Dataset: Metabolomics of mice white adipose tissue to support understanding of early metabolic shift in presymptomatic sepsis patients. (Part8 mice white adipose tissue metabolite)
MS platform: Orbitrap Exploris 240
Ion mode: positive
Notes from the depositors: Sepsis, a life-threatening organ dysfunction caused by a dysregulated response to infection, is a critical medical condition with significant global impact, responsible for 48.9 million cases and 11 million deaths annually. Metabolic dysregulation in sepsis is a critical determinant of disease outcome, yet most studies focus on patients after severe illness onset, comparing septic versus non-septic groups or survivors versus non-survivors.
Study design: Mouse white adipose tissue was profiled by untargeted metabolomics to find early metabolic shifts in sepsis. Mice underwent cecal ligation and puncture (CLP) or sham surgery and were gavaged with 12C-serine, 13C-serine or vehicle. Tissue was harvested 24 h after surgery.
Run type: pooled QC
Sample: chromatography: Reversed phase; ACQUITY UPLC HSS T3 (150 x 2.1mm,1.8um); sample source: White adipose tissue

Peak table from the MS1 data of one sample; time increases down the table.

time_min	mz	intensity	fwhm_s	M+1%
4.97	176.092	9.8e4	4	-
4.98	482.236	1.2e5	3	-
4.99	478.108	2.3e5	3	-
4.99	131.070	1.8e5	5	-
4.99	239.103	1.5e5	3	-
5.00	86.096	4.8e5	3	-
5.00	385.129	3.0e5	3	-
5.00	126.066	2.4e5	3	-
5.00	232.154	1.3e5	3	-
5.01	322.107	3.5e5	3	-
5.01	246.206	2.6e5	3	-
5.03	431.141	2.3e5	2	-
5.03	340.198	1.0e5	3	-
5.04	80.049	8.0e5	7	-
5.04	74.096	3.5e5	26	-
5.04	436.272	2.9e5	3	-
5.04	257.113	1.4e5	2	-
5.05	322.187	7.4e5	3	-
5.05	261.144	5.2e5	3	-
5.05	359.240	2.0e5	3	-
5.05	485.964	8.5e4	2	-
5.06	153.066	5.7e5	3	-
5.06	138.043	5.2e5	3	-
5.06	599.090	4.8e5	3	33
5.06	369.013	3.4e5	3	-
5.06	310.176	2.9e5	8	20
5.06	313.126	2.8e5	3	-
5.06	327.122	1.4e5	3	-
5.06	315.679	1.2e5	3	-
5.06	274.201	1.1e5	3	-
5.06	197.059	9.6e4	2	-
5.06	148.097	7.2e4	158	-
5.07	362.086	8.1e5	3	-
5.07	80.049	8.0e5	8	-
5.07	375.235	1.1e5	4	-
5.07	159.028	9.4e4	3	-
5.07	489.998	7.8e4	3	-
5.07	182.058	7.7e4	2	-
5.08	417.246	2.6e5	4	20
5.08	348.036	1.4e5	3	-
5.08	201.123	8.6e4	3	-
5.09	307.122	4.2e5	3	-
5.09	245.100	4.1e5	15	10
5.09	402.246	2.4e5	3	-
5.09	314.091	1.5e5	3	-
5.09	345.225	1.3e5	3	-
5.09	274.176	1.1e5	3	-
5.10	359.265	1.3e5	2	-
5.10	269.113	1.3e5	3	-
5.12	199.180	3.9e5	8	14
5.12	306.081	3.2e5	3	-
5.12	246.206	1.9e5	3	-
5.13	271.075	7.3e5	4	13
5.13	527.678	2.0e5	2	76
5.13	189.123	1.7e5	3	-
5.13	331.234	9.9e4	3	-
5.14	86.096	2.9e5	4	-
5.14	114.066	7.7e4	93	-
5.15	181.064	4.9e5	4	-
5.15	311.127	3.7e5	4	-
5.15	173.078	3.3e5	4	-
5.15	168.123	2.5e5	3	-
5.15	348.070	2.0e5	3	-
5.15	133.086	2.0e5	4	-
5.15	280.129	1.7e5	3	-
5.15	187.144	1.6e5	3	-
5.15	293.116	1.0e5	4	-
5.16	296.124	9.4e4	3	-
5.19	159.028	5.5e5	3	-
5.19	138.043	2.8e5	3	-
5.19	332.041	1.9e5	3	-
5.19	297.130	1.6e5	3	-
5.19	149.961	1.1e5	133	-
5.19	114.055	7.7e4	20	-
5.19	334.040	7.4e4	3	-
5.20	243.183	8.2e5	3	30
5.20	485.359	3.6e5	3	-
5.20	236.128	3.1e5	10	14
5.20	253.118	2.4e5	3	-
5.20	460.276	1.0e5	3	-
5.20	487.299	9.4e4	3	-
5.21	99.044	4.1e5	3	-
5.21	334.690	2.5e5	3	-
5.22	362.086	7.4e5	3	-
5.22	244.191	6.7e5	3	-
5.22	451.276	2.7e5	3	-
5.22	451.026	2.5e5	3	-
5.22	359.240	1.3e5	3	-
5.22	253.148	1.3e5	3	-
5.22	619.004	1.0e5	3	104
5.23	310.140	4.1e5	3	-
5.23	373.185	3.7e5	3	42
5.23	331.234	1.3e5	4	-
5.24	86.096	2.1e5	3	-
5.24	736.291	8.1e4	3	-
5.24	644.380	7.9e4	3	-
5.26	160.076	4.9e5	3	-
5.26	306.060	4.9e5	3	-
5.26	153.054	3.6e5	3	-
5.26	605.704	1.2e5	3	-
5.26	549.617	1.0e5	2	-
5.26	110.035	1.0e5	3	-
5.26	216.196	8.0e4	3	-
5.27	153.041	3.9e5	3	-
5.27	135.030	1.6e5	3	-
5.27	347.052	1.6e5	3	-
5.27	553.297	7.9e4	3	-
5.27	349.051	6.9e4	3	-
5.28	69.045	4.2e5	74	-
5.28	165.031	2.9e5	8	-
5.28	260.160	2.2e5	3	-
5.28	219.134	2.2e5	3	-
5.28	625.131	2.1e5	3	-
5.28	171.113	1.1e5	3	-
5.28	625.382	8.3e4	3	-
5.29	359.240	3.1e5	3	16
5.29	462.269	2.9e5	3	46
5.29	455.749	1.2e5	3	-
5.30	253.118	4.4e5	3	-
5.30	240.144	1.2e5	7	-
5.30	224.122	1.1e5	29	-
5.30	260.197	1.1e5	3	-
5.31	132.102	7.2e5	3	-
5.31	372.206	1.4e5	3	-
5.31	346.197	1.4e5	3	-
5.31	235.111	1.2e5	3	-
5.31	149.081	8.1e4	40	-
5.32	72.081	5.3e5	3	-
5.32	488.283	1.7e5	3	-
5.32	367.150	1.3e5	3	-
5.34	136.014	1.1e5	3	-
5.34	209.092	9.6e4	3	-
5.35	362.086	4.2e5	3	-
5.35	323.039	3.3e5	3	-
5.35	133.050	2.5e5	3	-
5.35	539.326	2.5e5	3	87
5.35	419.002	2.3e5	3	40
5.35	419.253	2.0e5	3	-
5.35	576.306	1.7e5	3	74
5.35	345.225	1.4e5	3	-
5.35	836.996	1.1e5	3	101
5.35	122.096	1.0e5	7	-
5.35	154.025	9.8e4	3	-
5.35	154.038	8.5e4	3	-
5.35	301.679	8.2e4	4	-
5.35	480.287	7.3e4	2	-
5.36	294.145	6.7e5	3	-
5.36	446.016	2.5e5	3	-
5.36	235.658	2.2e5	2	-
5.36	445.008	2.1e5	3	-
5.36	368.073	1.7e5	3	-
5.36	201.123	1.5e5	3	-
5.36	445.195	1.4e5	3	-
5.36	311.124	1.0e5	3	-
5.36	293.113	9.6e4	3	-
5.36	292.133	9.4e4	3	-
5.37	290.160	3.0e5	2	-
5.37	276.108	2.2e5	10	14
5.37	567.005	1.3e5	3	83
5.38	303.145	3.3e5	3	-
5.38	250.144	2.9e5	7	15
5.38	220.146	1.7e5	3	-
5.38	276.180	1.2e5	3	-
5.38	416.262	1.1e5	3	-
5.38	239.132	8.8e4	3	-
5.39	150.055	1.7e5	3	-
5.39	624.711	1.6e5	3	97
5.39	101.060	1.1e5	7	-
5.39	151.061	1.0e5	3	-
5.40	98.175	8.1e5	3	-
5.40	294.181	2.1e5	3	-
5.40	375.235	1.6e5	3	-
5.40	97.169	1.2e5	3	-
5.40	81.148	9.6e4	3	-
5.42	474.267	1.1e5	3	-
5.44	81.033	4.4e5	3	-
5.44	267.134	4.0e5	3	-
5.44	113.000	3.9e5	3	-
5.44	354.106	2.8e5	3	-
5.44	127.050	2.7e5	3	-
5.44	260.160	2.5e5	3	-
5.44	452.251	2.3e5	3	-
5.44	144.066	2.2e5	4	-
5.44	146.081	1.2e5	116	-
5.44	437.004	9.0e4	3	-
5.44	419.316	7.6e4	313	-
5.45	298.115	3.6e5	3	-
5.45	309.161	1.5e5	3	-
5.45	235.111	1.4e5	3	-
5.45	167.082	1.4e5	3	-
5.45	71.086	1.1e5	3	-
5.46	80.049	7.5e5	138	-
5.46	88.112	5.4e5	3	-
5.46	116.071	1.9e5	11	-
5.46	457.762	1.7e5	3	43
5.46	274.091	1.6e5	3	-
5.46	430.217	1.1e5	2	-
5.46	296.116	1.0e5	3	-
5.46	239.175	7.7e4	2	-
5.46	141.102	7.4e4	16	-
